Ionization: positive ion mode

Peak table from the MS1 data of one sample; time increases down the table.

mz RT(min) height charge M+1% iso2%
405.958 1.49 5.0e1 - - -
125.025 1.49 4.9e1 - - -
113.028 1.50 6.7e1 - - -
143.035 1.50 6.1e1 - - -
141.020 1.50 5.5e1 - - -
123.008 1.50 2.1e1 - - -
247.118 1.51 3.7e1 - - -
263.943 1.51 1.6e1 - - -
215.011 1.51 6.0e1 - - -
147.029 1.51 4.3e1 - - -
189.120 1.51 3.2e1 - - -
175.022 1.51 3.0e1 - - -
158.969 1.51 1.5e1 - - -
111.011 1.52 7.0e1 - - -
230.981 1.52 6.7e1 - - -
157.014 1.52 6.1e1 - - -
431.924 1.52 1.6e1 - - -
116.071 1.52 1.5e1 - - -
588.018 1.53 1.5e1 - - -
130.050 1.54 5.0e1 - - -
263.004 1.54 2.0e1 - - -
589.026 1.54 1.8e1 - - -
175.112 1.54 1.7e1 - - -
568.104 1.54 1.6e1 - - -
381.054 1.55 4.3e1 - - -
229.146 1.56 5.7e1 - - -
365.089 1.56 1.6e1 - - -
261.039 1.56 1.5e1 - - -
153.041 1.57 1.3e1 - - -
166.069 1.58 2.6e1 - - -
346.107 1.60 1.8e1 - - -
130.971 1.62 3.2e1 - - -
256.119 1.63 3.6e1 - - -
129.017 1.63 1.6e1 - - -
211.954 1.66 1.3e1 - - -
158.961 1.70 4.8e1 - - -
170.084 1.70 2.9e1 - - -
147.048 1.72 1.9e1 - - -
121.067 1.73 2.4e1 - - -
158.003 1.73 1.3e1 - - -
292.121 1.75 1.8e1 - - -
275.982 1.76 1.3e1 - - -
124.051 1.79 4.7e1 - - -
141.958 1.80 6.3e1 - - -
121.067 1.80 3.6e1 - - -
130.974 1.80 2.0e1 - - -
360.118 1.82 1.3e1 - - -
330.040 1.83 6.4e1 1 25 -
816.209 1.83 2.6e1 - - -
696.018 1.83 2.6e1 - - -
217.951 1.86 2.3e1 - - -
169.015 1.86 1.6e1 - - -
594.141 1.86 1.3e1 - - -
119.051 1.88 4.5e1 - - -
205.115 1.88 2.5e1 - - -
124.053 1.88 1.3e1 - - -
666.007 1.89 7.2e1 - - -
130.052 1.89 7.0e1 - - -
538.094 1.89 4.2e1 - - -
189.955 1.89 2.6e1 - - -
205.036 1.89 1.9e1 - - -
159.028 1.89 1.4e1 - - -
269.148 1.89 7.4e1 - - -
298.554 1.89 3.4e1 - - -
221.083 1.89 2.8e1 - - -
360.985 1.89 2.0e1 - - -
269.550 1.89 1.6e1 - - -
104.112 1.89 1.4e1 - - -
152.059 1.90 3.4e1 - - -
241.148 1.91 7.9e1 - - -
113.968 1.91 3.6e1 - - -
205.025 1.91 1.5e1 - - -
159.033 1.91 1.5e1 - - -
233.139 1.92 2.6e1 - - -
142.052 1.92 1.7e1 - - -
158.002 1.92 1.5e1 - - -
170.041 1.93 6.6e1 - - -
141.956 1.94 3.3e1 - - -
643.122 1.94 1.4e1 - - -
462.220 1.96 2.4e1 - - -
133.106 1.97 7.3e1 - - -
121.068 1.98 2.8e1 - - -
158.963 2.00 4.6e1 - - -
219.127 2.00 4.3e1 - - -
206.099 2.00 1.3e1 - - -
307.064 2.00 3.3e1 - - -
311.097 2.01 1.5e1 - - -
474.192 2.03 2.2e1 - - -
116.073 2.05 2.9e1 - - -
193.125 2.05 1.3e1 - - -
141.959 2.10 5.6e1 - - -
347.097 2.11 2.9e1 - - -
246.134 2.11 2.0e1 - - -
128.953 2.13 3.5e1 - - -
114.973 2.13 1.3e1 - - -
123.047 2.14 1.3e1 - - -
422.086 2.15 2.5e1 - - -
111.023 2.15 1.4e1 - - -
464.057 2.16 1.8e1 - - -
338.056 2.16 1.4e1 - - -
568.091 2.20 6.0e1 - - -
203.079 2.20 4.1e1 - - -
114.978 2.21 1.8e1 - - -
145.931 2.21 1.3e1 - - -
269.101 2.23 4.5e1 - - -
351.076 2.26 3.7e1 - - -
160.074 2.27 5.8e1 - - -
296.112 2.27 4.0e1 - - -
114.971 2.28 1.7e1 - - -
538.086 2.30 7.6e1 - - -
186.956 2.30 2.3e1 - - -
189.119 2.32 6.2e1 - - -
130.008 2.33 1.4e1 - - -
130.969 2.33 4.8e1 - - -
112.961 2.33 1.3e1 - - -
286.125 2.34 3.6e1 - - -
128.953 2.36 4.2e1 - - -
314.166 2.38 2.1e1 - - -
111.022 2.38 1.4e1 - - -
215.135 2.38 3.5e1 - - -
179.048 2.39 2.2e1 - - -
376.154 2.39 1.3e1 - - -
186.951 2.42 2.0e1 - - -
169.049 2.43 3.4e1 - - -
158.002 2.43 3.2e1 - - -
121.087 2.43 1.4e1 - - -
130.013 2.43 1.3e1 - - -
114.974 2.44 1.3e1 - - -
141.961 2.49 4.4e1 - - -
116.073 2.49 2.6e1 - - -
128.955 2.51 4.1e1 - - -
376.146 2.52 1.6e1 - - -
318.157 2.53 2.7e1 - - -
149.061 2.55 7.2e1 - - -
103.058 2.55 6.5e1 - - -
434.132 2.55 4.4e1 - - -
107.052 2.55 3.4e1 - - -
338.096 2.55 1.8e1 - - -
130.016 2.57 1.4e1 - - -
745.307 2.58 5.3e1 - - -
344.061 2.59 2.6e1 - - -
158.000 2.59 2.5e1 - - -
137.060 2.60 3.1e1 - - -
361.179 2.60 1.5e1 - - -
373.166 2.60 1.3e1 - - -
746.315 2.60 2.1e1 - - -
186.954 2.61 2.6e1 - - -
281.097 2.62 3.6e1 - - -
504.189 2.62 1.8e1 - - -
111.023 2.63 1.8e1 - - -
492.145 2.63 1.5e1 - - -
169.047 2.64 5.0e1 - - -
137.026 2.64 3.8e1 - - -
385.104 2.65 2.9e1 - - -
265.114 2.65 1.4e1 - - -
155.032 2.66 7.7e1 - - -
382.153 2.66 4.8e1 - - -
217.100 2.66 2.2e1 - - -
157.134 2.66 2.1e1 - - -
132.102 2.66 1.7e1 - - -
165.054 2.66 5.0e1 - - -
128.950 2.66 3.5e1 - - -
123.045 2.66 3.4e1 - - -
202.105 2.70 5.9e1 - - -
308.077 2.71 6.4e1 - - -
201.115 2.72 2.3e1 - - -
130.011 2.72 1.5e1 - - -
123.047 2.75 1.4e1 - - -
141.959 2.77 4.0e1 - - -
360.198 2.77 1.8e1 - - -
102.017 2.77 1.5e1 - - -
243.131 2.78 3.6e1 - - -
158.082 2.78 2.9e1 - - -
157.999 2.80 3.2e1 - - -
112.077 2.80 1.3e1 - - -
111.019 2.82 1.6e1 - - -
114.970 2.82 1.3e1 - - -
128.953 2.83 3.8e1 - - -
259.034 2.84 6.0e1 - - -
204.134 2.85 2.1e1 - - -
189.118 2.87 4.5e1 - - -
288.173 2.89 1.9e1 - - -
130.010 2.89 1.4e1 - - -
231.163 2.90 6.4e1 - - -
360.194 2.91 4.1e1 - - -
229.142 2.91 2.6e1 - - -
113.968 2.92 5.5e1 - - -
319.121 2.93 7.6e1 - - -
342.195 2.93 7.2e1 - - -
335.096 2.93 4.3e1 - - -
300.179 2.95 1.7e1 - - -
130.969 2.97 4.5e1 1 9 -
141.959 2.99 4.1e1 - - -
186.954 3.00 2.7e1 - - -
130.012 3.01 1.4e1 - - -
468.130 3.04 1.3e1 - - -
206.040 3.06 2.1e1 - - -
130.010 3.09 1.9e1 - - -
111.988 3.09 1.6e1 - - -
116.074 3.09 1.4e1 - - -
253.110 3.09 5.7e1 - - -
111.024 3.10 2.4e1 - - -
757.105 3.11 4.9e1 1 44 -
516.194 3.11 1.6e1 - - -
701.102 3.14 2.2e1 - - -
886.140 3.15 2.4e1 - - -
128.954 3.16 4.5e1 - - -
223.101 3.19 4.3e1 - - -
190.074 3.19 3.5e1 - - -
159.091 3.19 3.3e1 - - -
130.067 3.19 1.7e1 - - -
146.058 3.20 6.8e1 - - -
263.134 3.20 3.3e1 - - -
353.066 3.22 5.5e1 - - -
249.072 3.22 4.6e1 - - -
207.062 3.22 3.9e1 - - -
295.154 3.22 2.6e1 - - -
376.150 3.23 2.7e1 - - -
727.147 3.28 3.0e1 - - -
158.002 3.29 3.4e1 - - -
141.958 3.31 3.7e1 - - -
277.110 3.31 5.1e1 - - -
114.974 3.31 1.3e1 - - -
111.021 3.33 2.0e1 - - -
265.144 3.34 6.5e1 - - -
111.023 3.34 2.8e1 - - -
259.104 3.34 1.8e1 - - -
113.965 3.35 4.5e1 - - -
263.132 3.36 3.8e1 - - -
102.019 3.36 1.6e1 - - -
581.100 3.38 3.9e1 - - -
102.014 3.38 1.4e1 - - -
145.935 3.38 1.4e1 - - -
111.987 3.38 1.3e1 - - -
599.113 3.39 5.6e1 - - -
130.969 3.40 5.1e1 - - -
115.972 3.40 1.4e1 - - -
743.153 3.41 1.8e1 - - -
111.020 3.43 2.1e1 - - -
147.044 3.43 1.9e1 - - -
141.962 3.44 3.9e1 - - -
158.001 3.44 3.1e1 - - -
787.154 3.46 4.5e1 - - -
102.016 3.46 1.8e1 - - -
113.967 3.48 5.3e1 - - -
158.005 3.51 3.0e1 - - -
130.014 3.51 2.1e1 - - -
457.089 3.53 3.5e1 - - -
332.019 3.54 2.5e1 - - -
163.096 3.55 7.7e1 - - -
334.018 3.55 6.8e1 - - -
363.086 3.55 6.5e1 - - -
127.078 3.55 6.1e1 - - -
370.183 3.55 4.6e1 - - -
117.094 3.56 6.9e1 - - -
102.020 3.58 1.6e1 - - -
680.000 3.59 2.2e1 - - -
675.027 3.59 1.5e1 - - -
1215.100 3.60 4.3e1 - - -
609.050 3.60 2.4e1 - - -
564.091 3.61 2.3e1 - - -
130.163 3.63 2.5e1 - - -
130.014 3.64 1.4e1 - - -
382.221 3.64 2.6e1 - - -
449.078 3.66 6.2e1 - - -
141.959 3.66 2.8e1 - - -
565.101 3.67 1.6e1 - - -
191.139 3.68 5.0e1 - - -
173.130 3.68 1.5e1 - - -
147.118 3.69 1.5e1 - - -
263.131 3.70 2.5e1 - - -
111.022 3.70 2.4e1 - - -
280.070 3.70 2.1e1 - - -
773.161 3.70 3.9e1 - - -
128.953 3.73 4.3e1 - - -
158.001 3.73 3.1e1 - - -
111.987 3.75 1.6e1 - - -
451.103 3.78 1.5e1 - - -
634.018 3.79 6.9e1 - - -
607.551 3.79 6.0e1 - - -
681.017 3.79 5.6e1 1 49 -
1217.101 3.79 5.3e1 - - -
680.017 3.79 5.0e1 - - -
1794.162 3.79 3.7e1 - - -
338.527 3.79 3.1e1 - - -
345.196 3.79 2.5e1 - - -
605.090 3.79 1.9e1 - - -
1183.189 3.80 4.7e1 - - -
1185.135 3.80 3.8e1 - - -
1184.158 3.80 3.2e1 - - -
1797.167 3.80 2.8e1 - - -
598.105 3.80 2.4e1 - - -
723.994 3.80 2.1e1 - - -
634.505 3.80 1.7e1 - - -
407.143 3.81 3.7e1 - - -
177.051 3.82 4.0e1 - - -
113.969 3.82 3.5e1 - - -
263.128 3.82 1.4e1 - - -
728.142 3.83 3.0e1 - - -
186.958 3.83 1.8e1 - - -
473.218 3.84 2.2e1 - - -
349.122 3.84 1.3e1 - - -
318.015 3.85 2.4e1 - - -
634.008 3.86 6.6e1 - - -
636.030 3.86 2.1e1 - - -
1217.054 3.86 1.7e1 - - -
158.959 3.87 6.4e1 - - -
1183.114 3.87 3.6e1 - - -
1199.106 3.87 3.3e1 - - -
341.123 3.88 6.1e1 - - -
328.018 3.90 4.3e1 - - -
403.129 3.92 1.4e1 - - -
442.100 3.92 3.9e1 - - -
227.156 3.92 3.0e1 - - -
263.129 3.93 1.4e1 - - -
111.987 3.93 1.3e1 - - -
110.021 3.96 1.3e1 - - -
141.962 3.97 3.9e1 1 10 -
325.123 3.97 4.2e1 - - -
186.954 3.97 2.7e1 - - -
291.159 3.98 7.1e1 - - -
175.147 3.98 5.3e1 - - -
552.256 3.98 4.5e1 - - -
102.019 3.98 1.6e1 - - -
130.971 3.99 5.4e1 - - -
337.035 3.99 5.3e1 - - -
158.002 4.00 2.9e1 - - -
644.228 4.01 3.8e1 - - -
128.957 4.01 3.1e1 - - -
130.013 4.02 1.5e1 - - -
352.162 4.02 1.5e1 - - -
114.972 4.02 1.3e1 - - -
111.023 4.03 3.1e1 - - -
660.756 4.03 2.4e1 - - -
111.985 4.03 1.6e1 - - -
1184.108 4.05 7.1e1 - - -
619.030 4.05 6.7e1 - - -
664.018 4.05 5.9e1 - - -
445.080 4.05 4.4e1 - - -
1746.167 4.05 4.4e1 - - -
593.069 4.05 3.8e1 - - -
659.045 4.05 2.4e1 - - -
1151.173 4.06 6.9e1 - - -
565.676 4.06 6.3e1 - - -
592.062 4.06 5.9e1 - - -
665.015 4.06 5.8e1 - - -
1748.176 4.06 5.8e1 - - -
1153.162 4.06 4.3e1 - - -
603.067 4.06 3.0e1 - - -
660.025 4.06 1.4e1 - - -
788.185 4.08 1.5e1 - - -
1068.008 4.09 6.0e1 - - -
422.039 4.09 3.3e1 - - -
581.113 4.10 4.0e1 - - -
130.010 4.10 1.4e1 - - -
610.208 4.11 4.0e1 - - -
595.118 4.11 3.6e1 - - -
592.221 4.11 1.6e1 - - -
322.164 4.12 5.3e1 - - -
448.073 4.13 6.7e1 - - -
169.048 4.13 3.3e1 - - -
113.965 4.14 3.9e1 - - -
956.049 4.14 1.7e1 - - -
1182.106 4.15 7.1e1 1 73 -
618.017 4.15 6.8e1 - - -
591.568 4.15 2.4e1 - - -
691.592 4.15 1.5e1 - - -
635.059 4.15 1.4e1 - - -
619.035 4.16 6.4e1 - - -
664.022 4.16 4.1e1 - - -
330.539 4.16 3.4e1 - - -
330.533 4.17 3.0e1 - - -
665.023 4.17 2.9e1 - - -
113.968 4.18 3.6e1 - - -
141.961 4.19 3.1e1 - - -
581.108 4.19 2.7e1 - - -
700.306 4.19 1.5e1 - - -
611.111 4.20 4.6e1 - - -
627.092 4.22 1.6e1 - - -
655.121 4.24 3.2e1 - - -
168.066 4.25 5.9e1 - - -
332.093 4.26 4.1e1 - - -
449.076 4.27 3.7e1 - - -
151.041 4.27 1.5e1 - - -
339.059 4.28 4.6e1 - - -
633.073 4.28 4.5e1 - - -
619.085 4.28 4.1e1 - - -
130.006 4.28 1.6e1 - - -
651.028 4.29 3.8e1 - - -
1213.143 4.29 3.4e1 - - -
529.003 4.29 3.0e1 - - -
111.987 4.29 1.6e1 - - -
325.031 4.30 2.3e1 - - -
283.139 4.30 1.6e1 - - -
158.006 4.31 3.0e1 - - -
577.111 4.32 3.7e1 - - -
130.971 4.33 5.3e1 - - -
186.955 4.34 2.9e1 - - -
535.106 4.35 3.4e1 - - -
737.072 4.35 2.1e1 - - -
